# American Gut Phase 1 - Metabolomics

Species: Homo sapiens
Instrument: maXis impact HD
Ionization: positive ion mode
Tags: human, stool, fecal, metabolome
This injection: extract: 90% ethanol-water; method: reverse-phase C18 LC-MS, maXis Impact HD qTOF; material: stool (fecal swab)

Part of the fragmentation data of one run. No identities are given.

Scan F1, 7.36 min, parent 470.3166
**major (over 20%)** 283.263 / 284.264
**moderate (5 to 20%)** 85.099 / 95.084 / 177.108 / 239.234 / 470.321
**minor (up to 5%)** 89.058 / 97.100 / 109.099 / 123.114 / 133.081 / 144.077 / 188.104 / 239.144 / 240.241 / 285.270 / 377.213

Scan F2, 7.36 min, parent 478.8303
**major (over 20%)** 89.058 / 283.262 / 284.266
**moderate (5 to 20%)** 133.082 / 177.110 / 239.240 / 285.267
**minor (up to 5%)** 87.041 / 95.083 / 97.099 / 109.103 / 123.115 / 124.077 / 155.100 / 199.124 / 221.229 / 351.699 / 362.228

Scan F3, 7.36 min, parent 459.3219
**major (over 20%)** 89.057 / 133.085 / 283.262
**moderate (5 to 20%)** 146.094 / 177.110 / 221.137 / 239.236 / 284.267 / 457.356
**minor (up to 5%)** 81.069 / 87.041 / 95.085 / 131.073 / 168.103 / 265.166 / 284.234 / 285.263 / 457.307

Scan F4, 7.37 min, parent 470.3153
**major (over 20%)** 283.262 / 284.266
**moderate (5 to 20%)** 85.100 / 89.058 / 133.084 / 239.240 / 470.318
**minor (up to 5%)** 109.100 / 113.133 / 123.115 / 144.075 / 177.111 / 188.100 / 221.132 / 307.216 / 377.214 / 415.338

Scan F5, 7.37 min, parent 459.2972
**major (over 20%)** 133.084 / 283.262 / 459.293
**moderate (5 to 20%)** 81.068 / 89.058 / 177.111 / 284.268 / 457.351
**minor (up to 5%)** 85.100 / 87.042 / 95.082 / 107.069 / 221.137 / 222.145 / 239.233 / 283.222 / 285.274 / 456.797

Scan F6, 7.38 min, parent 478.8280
**major (over 20%)** 283.262
**moderate (5 to 20%)** 89.057 / 133.085 / 255.229 / 284.267
**minor (up to 5%)** 97.096 / 109.100 / 123.114 / 144.070 / 171.137 / 177.109 / 199.170 / 221.230 / 239.237 / 351.204

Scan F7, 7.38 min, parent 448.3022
**major (over 20%)** 89.059 / 98.981 / 283.260
**moderate (5 to 20%)** 81.067 / 85.097 / 123.118 / 144.075 / 171.140 / 183.171 / 188.100 / 210.116 / 239.238 / 255.241 / 281.150 / 284.233 / 284.266 / 329.190 / 441.284

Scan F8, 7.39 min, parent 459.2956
**major (over 20%)** 283.262 / 459.292
**moderate (5 to 20%)** 89.057 / 133.084 / 177.109 / 239.232 / 284.266
**minor (up to 5%)** 81.069 / 83.082 / 87.043 / 90.060 / 95.083 / 124.079 / 221.137 / 237.234 / 265.165 / 456.794 / 457.345

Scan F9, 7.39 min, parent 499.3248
**major (over 20%)** 283.262 / 499.325
**moderate (5 to 20%)** 89.059 / 133.085 / 199.166 / 284.264 / 497.346
**minor (up to 5%)** 81.072 / 144.078 / 165.168 / 171.136 / 254.145 / 255.240 / 283.228 / 348.092 / 378.319 / 482.843 / 496.809

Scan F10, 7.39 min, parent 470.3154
**major (over 20%)** 283.263 / 284.264
**moderate (5 to 20%)** 177.112 / 188.106 / 239.238 / 285.268 / 333.187 / 467.782 / 470.312
**minor (up to 5%)** 110.868 / 121.102 / 123.114 / 133.085 / 194.942 / 199.098 / 250.895 / 375.210 / 437.242

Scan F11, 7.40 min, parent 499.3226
**major (over 20%)** 283.264 / 499.324
**moderate (5 to 20%)** 284.267
**minor (up to 5%)** 89.061 / 95.083 / 124.079 / 133.087 / 138.090 / 143.102 / 171.145 / 210.116 / 227.203 / 232.135 / 300.222 / 490.358 / 496.809 / 496.828 / 497.348

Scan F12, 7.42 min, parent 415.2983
**major (over 20%)** 89.057 / 133.084 / 177.110 / 283.261
**moderate (5 to 20%)** 85.099 / 87.042 / 95.083 / 109.100 / 117.070 / 123.109 / 132.936 / 149.142 / 166.089 / 228.068 / 284.257 / 355.269 / 412.762
**minor (up to 5%)** 92.060

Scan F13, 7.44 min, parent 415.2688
**major (over 20%)** 89.058 / 133.086 / 283.264 / 412.758 / 415.264
**moderate (5 to 20%)** 83.083 / 95.048 / 102.065 / 104.023 / 125.130 / 142.093 / 177.107 / 235.069 / 239.228 / 243.175 / 275.270 / 356.289 / 413.255

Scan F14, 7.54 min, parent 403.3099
**major (over 20%)** 283.263
**moderate (5 to 20%)** 120.077 / 137.058 / 166.083 / 284.265 / 309.279
**minor (up to 5%)** 83.085 / 95.080 / 103.055 / 109.099 / 119.067 / 131.046 / 151.076 / 177.093 / 178.094 / 191.100 / 263.272 / 401.343

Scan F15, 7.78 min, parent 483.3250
**major (over 20%)** 481.350 / 483.328
**minor (up to 5%)** 119.084 / 127.099 / 174.125 / 287.169 / 340.290 / 363.262 / 403.215 / 448.735 / 480.288 / 480.510 / 481.184

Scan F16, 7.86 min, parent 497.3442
**major (over 20%)** 311.294 / 497.341
**moderate (5 to 20%)** 89.059 / 133.084 / 171.136 / 177.109 / 227.196 / 228.205 / 312.300 / 425.286 / 494.311 / 494.572 / 494.817 / 495.335
**minor (up to 5%)** 98.981 / 134.084 / 437.299 / 495.558

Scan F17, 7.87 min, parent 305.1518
**major (over 20%)** 105.041 / 183.140 / 214.102 / 245.114 / 262.837

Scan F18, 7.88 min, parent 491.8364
**major (over 20%)** 133.084 / 171.136 / 199.168 / 227.201 / 297.279 / 311.295
**moderate (5 to 20%)** 87.043 / 89.057 / 177.112 / 219.119 / 221.101 / 221.137 / 268.279 / 283.263 / 298.288 / 312.296
**minor (up to 5%)** 80.050 / 315.324

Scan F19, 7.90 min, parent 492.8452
**major (over 20%)** 89.058 / 311.294
**moderate (5 to 20%)** 133.083 / 171.135 / 177.111 / 312.297
**minor (up to 5%)** 87.045 / 199.167 / 297.275 / 298.285 / 313.304

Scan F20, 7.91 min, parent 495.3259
**major (over 20%)** 133.085 / 311.294 / 312.298 / 495.323
**moderate (5 to 20%)** 89.058 / 177.111
**minor (up to 5%)** 87.040 / 221.137 / 267.268 / 493.352

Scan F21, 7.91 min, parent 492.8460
**major (over 20%)** 311.294 / 312.299
**moderate (5 to 20%)** 87.042 / 89.058 / 133.084 / 177.111 / 221.139
**minor (up to 5%)** 90.061 / 95.084 / 107.069 / 199.127 / 227.192 / 267.267 / 297.275

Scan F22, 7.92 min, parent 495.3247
**major (over 20%)** 311.294 / 495.323
**moderate (5 to 20%)** 89.058 / 133.085 / 177.111 / 312.298
**minor (up to 5%)** 109.096 / 155.099 / 199.127 / 221.139 / 265.159 / 267.271 / 309.187 / 313.303

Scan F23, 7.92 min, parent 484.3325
**major (over 20%)** 311.294
**moderate (5 to 20%)** 89.058 / 109.100 / 133.084 / 166.084 / 312.297
**minor (up to 5%)** 83.088 / 91.030 / 144.074 / 155.096 / 267.262 / 268.272 / 309.195 / 311.235 / 313.309 / 377.208 / 464.391 / 481.357

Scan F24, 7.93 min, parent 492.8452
**major (over 20%)** 311.295
**moderate (5 to 20%)** 89.058 / 133.084 / 177.111 / 267.266 / 312.299
**minor (up to 5%)** 85.100 / 97.101 / 111.114 / 123.115 / 155.099 / 221.135 / 297.279

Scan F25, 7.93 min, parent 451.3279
**major (over 20%)** 89.057 / 133.082 / 311.293
**moderate (5 to 20%)** 81.069 / 177.109 / 219.126 / 227.200 / 312.297
**minor (up to 5%)** 87.041 / 109.100 / 111.113 / 171.137 / 172.143 / 183.173 / 221.139 / 227.177 / 311.884 / 371.216

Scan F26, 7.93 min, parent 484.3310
**major (over 20%)** 311.294 / 312.297
**moderate (5 to 20%)** 133.087
**minor (up to 5%)** 85.101 / 89.060 / 95.085 / 109.100 / 123.116 / 144.075 / 166.091 / 188.100 / 232.132 / 254.142 / 267.259 / 268.270 / 313.304 / 437.231 / 481.343

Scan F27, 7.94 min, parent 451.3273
**major (over 20%)** 89.057 / 133.085 / 311.294
**moderate (5 to 20%)** 171.134 / 177.112 / 183.173 / 227.199 / 312.297
**minor (up to 5%)** 95.084 / 131.071 / 175.094 / 178.114 / 221.136 / 233.073 / 267.271 / 268.271 / 313.298 / 441.282

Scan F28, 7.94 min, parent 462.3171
**major (over 20%)** 311.293
**moderate (5 to 20%)** 95.087 / 177.112 / 188.099 / 193.198 / 312.295
**minor (up to 5%)** 83.088 / 85.098 / 88.976 / 137.036 / 267.238 / 284.275 / 287.187 / 293.199 / 297.279 / 312.328 / 333.203 / 436.237

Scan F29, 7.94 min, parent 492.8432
**major (over 20%)** 89.056 / 311.295
**moderate (5 to 20%)** 133.083 / 177.112 / 267.267 / 312.295
**minor (up to 5%)** 87.043 / 98.987 / 173.023 / 175.085 / 247.032 / 278.229 / 309.188 / 313.296 / 355.329 / 423.109 / 441.257 / 474.300

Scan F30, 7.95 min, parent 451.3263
**major (over 20%)** 133.083 / 311.294
**moderate (5 to 20%)** 81.071 / 83.084 / 87.039 / 89.057 / 97.100 / 109.099 / 177.112 / 221.140 / 227.200 / 265.159 / 267.174 / 267.266 / 312.297
**minor (up to 5%)** 124.076 / 171.132 / 192.001
